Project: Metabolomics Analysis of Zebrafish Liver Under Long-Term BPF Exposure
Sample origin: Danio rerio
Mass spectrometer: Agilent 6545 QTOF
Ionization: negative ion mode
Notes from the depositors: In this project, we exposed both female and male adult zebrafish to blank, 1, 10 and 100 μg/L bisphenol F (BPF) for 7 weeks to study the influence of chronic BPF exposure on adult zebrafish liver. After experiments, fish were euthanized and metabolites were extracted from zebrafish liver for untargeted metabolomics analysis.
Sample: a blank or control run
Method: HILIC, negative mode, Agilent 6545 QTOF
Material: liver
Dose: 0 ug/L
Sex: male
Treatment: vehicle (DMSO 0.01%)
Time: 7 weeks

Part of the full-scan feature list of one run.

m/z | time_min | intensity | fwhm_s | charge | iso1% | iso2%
85.0 | 0.42 | 2.7e2 | 10 | - | - | -
196.0 | 0.46 | 3.1e2 | 10 | - | - | -
150.0 | 0.71 | 2.8e2 | 20 | - | - | -
175.0 | 0.71 | 2.8e2 | 11 | - | - | -
239.0 | 0.77 | 3.0e2 | 18 | - | - | -
171.1 | 0.77 | 2.7e2 | 13 | - | - | -
474.8 | 0.81 | 2.9e2 | 6 | - | - | -
966.0 | 0.81 | 2.6e2 | 25 | - | - | -
101.0 | 0.84 | 3.1e2 | 5 | - | - | -
414.9 | 0.84 | 3.1e2 | 12 | - | - | -
421.2 | 0.92 | 3.3e2 | 6 | - | - | -
745.5 | 0.95 | 3.3e2 | 4 | - | - | -
238.1 | 0.97 | 3.5e2 | 18 | - | - | -
93.0 | 0.99 | 3.0e2 | 8 | - | - | -
481.3 | 0.99 | 2.7e2 | 4 | - | - | -
871.5 | 1.00 | 3.1e2 | 4 | - | - | -
275.2 | 1.02 | 3.4e2 | 4 | - | - | -
899.6 | 1.04 | 3.0e2 | 5 | - | - | -
742.6 | 1.04 | 2.9e2 | 5 | - | - | -
814.5 | 1.05 | 3.5e2 | 4 | - | - | -
229.1 | 1.34 | 3.3e2 | 8 | - | - | -
75.0 | 1.52 | 3.2e2 | 15 | - | - | -
109.0 | 1.53 | 2.7e2 | 11 | - | - | -
107.9 | 1.55 | 3.2e2 | 15 | - | - | -
381.2 | 1.70 | 3.2e2 | 11 | - | - | -
840.5 | 1.70 | 2.7e2 | 5 | - | - | -
790.5 | 1.73 | 3.5e2 | 11 | - | - | -
818.6 | 1.73 | 3.3e2 | 9 | - | - | -
966.0 | 1.82 | 3.0e2 | 17 | - | - | -
93.0 | 1.85 | 3.5e2 | 7 | - | - | -
215.0 | 1.87 | 2.8e2 | 9 | - | - | -
171.1 | 1.92 | 2.7e2 | 9 | - | - | -
499.2 | 1.93 | 3.3e2 | 38 | - | - | -
150.0 | 1.97 | 2.8e2 | 7 | - | - | -
256.2 | 1.98 | 3.3e2 | 12 | - | - | -
127.0 | 2.10 | 3.4e2 | 5 | - | - | -
105.0 | 2.10 | 3.3e2 | 8 | - | - | -
410.0 | 2.10 | 2.7e2 | 9 | - | - | -
409.0 | 2.13 | 3.4e2 | 6 | - | - | -
173.0 | 2.15 | 3.4e2 | 9 | - | - | -
93.0 | 2.15 | 2.6e2 | 11 | - | - | -
150.0 | 2.18 | 2.9e2 | 6 | - | - | -
210.9 | 2.20 | 3.5e2 | 37 | - | - | -
335.9 | 2.25 | 3.2e2 | 26 | - | - | -
85.0 | 2.28 | 3.4e2 | 13 | - | - | -
125.9 | 2.31 | 3.2e2 | 34 | - | - | -
411.1 | 2.31 | 2.4e2 | 13 | - | - | -
474.8 | 2.33 | 2.9e2 | 15 | - | - | -
185.0 | 2.38 | 3.2e2 | 7 | - | - | -
396.9 | 2.50 | 3.2e2 | 14 | - | - | -
85.0 | 2.50 | 2.8e2 | 8 | - | - | -
150.0 | 2.50 | 2.8e2 | 22 | - | - | -
238.1 | 2.50 | 2.5e2 | 9 | - | - | -
414.9 | 2.53 | 2.9e2 | 32 | - | - | -
256.2 | 2.55 | 3.5e2 | 11 | - | - | -
183.0 | 2.65 | 3.5e2 | 49 | - | - | -
93.0 | 2.68 | 3.3e2 | 16 | - | - | -
966.0 | 2.70 | 3.0e2 | 24 | - | - | -
313.9 | 2.70 | 2.9e2 | 7 | - | - | -
256.2 | 2.73 | 3.4e2 | 6 | - | - | -
125.9 | 2.89 | 2.8e2 | 9 | - | - | -
150.0 | 3.01 | 2.7e2 | 9 | - | - | -
485.1 | 3.03 | 2.8e2 | 19 | - | - | -
85.0 | 3.11 | 2.7e2 | 17 | - | - | -
284.3 | 3.11 | 2.7e2 | 12 | - | - | -
93.0 | 3.13 | 3.0e2 | 27 | - | - | -
238.1 | 3.14 | 3.1e2 | 12 | - | - | -
499.2 | 3.19 | 3.2e2 | 8 | - | - | -
966.0 | 3.19 | 2.5e2 | 12 | - | - | -
125.9 | 3.23 | 3.0e2 | 12 | - | - | -
411.1 | 3.23 | 2.6e2 | 8 | - | - | -
396.9 | 3.24 | 2.7e2 | 9 | - | - | -
338.9 | 3.24 | 2.4e2 | 9 | - | - | -
103.0 | 3.28 | 2.5e2 | 9 | - | - | -
256.2 | 3.33 | 3.3e2 | 13 | - | - | -
339.1 | 3.33 | 3.1e2 | 12 | - | - | -
284.3 | 3.41 | 2.6e2 | 7 | - | - | -
184.1 | 3.44 | 2.5e2 | 10 | - | - | -
339.2 | 3.52 | 2.7e2 | 7 | - | - | -
238.1 | 3.54 | 2.5e2 | 13 | - | - | -
173.0 | 3.56 | 3.4e2 | 11 | - | - | -
256.2 | 3.57 | 3.1e2 | 8 | - | - | -
117.0 | 3.62 | 2.7e2 | 9 | - | - | -
335.9 | 3.66 | 3.3e2 | 35 | - | - | -
174.0 | 3.71 | 3.4e2 | 57 | - | - | -
85.0 | 3.76 | 3.5e2 | 13 | - | - | -
71.0 | 3.77 | 2.9e2 | 13 | - | - | -
105.9 | 3.86 | 3.4e2 | 31 | - | - | -
101.1 | 3.86 | 3.2e2 | 15 | - | - | -
356.1 | 3.87 | 2.8e2 | 8 | - | - | -
190.0 | 3.94 | 3.5e2 | 14 | - | - | -
254.0 | 3.97 | 3.5e2 | 26 | - | - | -
229.1 | 4.01 | 2.8e2 | 38 | - | - | -
149.0 | 4.02 | 3.0e2 | 16 | - | - | -
118.1 | 4.04 | 2.7e2 | 6 | - | - | -
125.9 | 4.09 | 3.1e2 | 22 | - | - | -
173.0 | 4.14 | 3.4e2 | 31 | - | - | -
87.0 | 4.14 | 3.2e2 | 9 | - | - | -
157.1 | 4.17 | 2.8e2 | 5 | - | - | -
202.1 | 4.19 | 3.3e2 | 6 | - | - | -
